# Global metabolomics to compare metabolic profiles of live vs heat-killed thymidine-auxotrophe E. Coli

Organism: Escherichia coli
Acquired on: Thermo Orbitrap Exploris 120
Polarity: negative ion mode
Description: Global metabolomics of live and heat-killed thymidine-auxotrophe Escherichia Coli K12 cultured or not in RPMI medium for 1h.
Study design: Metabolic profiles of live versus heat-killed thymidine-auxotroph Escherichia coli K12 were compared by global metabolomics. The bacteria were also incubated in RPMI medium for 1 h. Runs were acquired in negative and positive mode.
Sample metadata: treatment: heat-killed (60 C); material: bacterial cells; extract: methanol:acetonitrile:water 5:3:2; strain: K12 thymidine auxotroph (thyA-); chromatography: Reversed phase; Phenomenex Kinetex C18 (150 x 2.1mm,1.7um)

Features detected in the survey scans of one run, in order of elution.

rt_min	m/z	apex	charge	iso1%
3.07	661.359	7.0e4	-	-
3.07	91.567	6.8e4	-	-
3.08	509.386	3.8e5	-	-
3.08	611.383	9.8e4	-	-
3.08	97.328	5.8e4	-	-
3.08	735.519	2.1e5	-	-
3.08	365.293	9.8e4	-	-
3.08	728.500	8.1e4	-	-
3.09	343.041	7.5e4	-	-
3.09	148.994	6.4e4	-	-
3.09	311.981	1.4e5	-	-
3.09	137.010	6.8e4	-	-
3.09	513.339	6.0e4	-	-
3.09	632.430	1.1e5	-	-
3.09	396.296	1.1e5	-	-
3.09	109.016	9.5e4	-	-
3.09	695.542	9.5e4	-	-
3.09	415.211	9.3e4	-	-
3.09	489.265	8.4e4	-	-
3.09	479.297	8.2e4	-	-
3.10	509.329	1.9e5	-	-
3.10	504.211	1.1e5	-	-
3.10	484.330	8.3e4	-	-
3.10	365.244	2.4e5	-	-
3.10	561.357	1.1e5	-	-
3.10	753.590	1.0e5	-	-
3.10	168.989	9.5e4	-	-
3.10	701.539	8.8e4	-	-
3.10	593.259	8.1e4	-	-
3.10	554.850	7.8e4	-	-
3.11	369.268	5.7e5	-	-
3.11	367.246	2.6e5	-	-
3.11	559.308	1.2e5	-	-
3.11	134.866	1.0e5	-	-
3.11	569.314	8.8e4	-	-
3.11	817.492	8.6e4	-	-
3.11	587.322	8.1e4	-	-
3.11	719.345	7.6e4	-	-
3.11	151.874	6.9e4	-	-
3.11	79.018	6.0e4	-	-
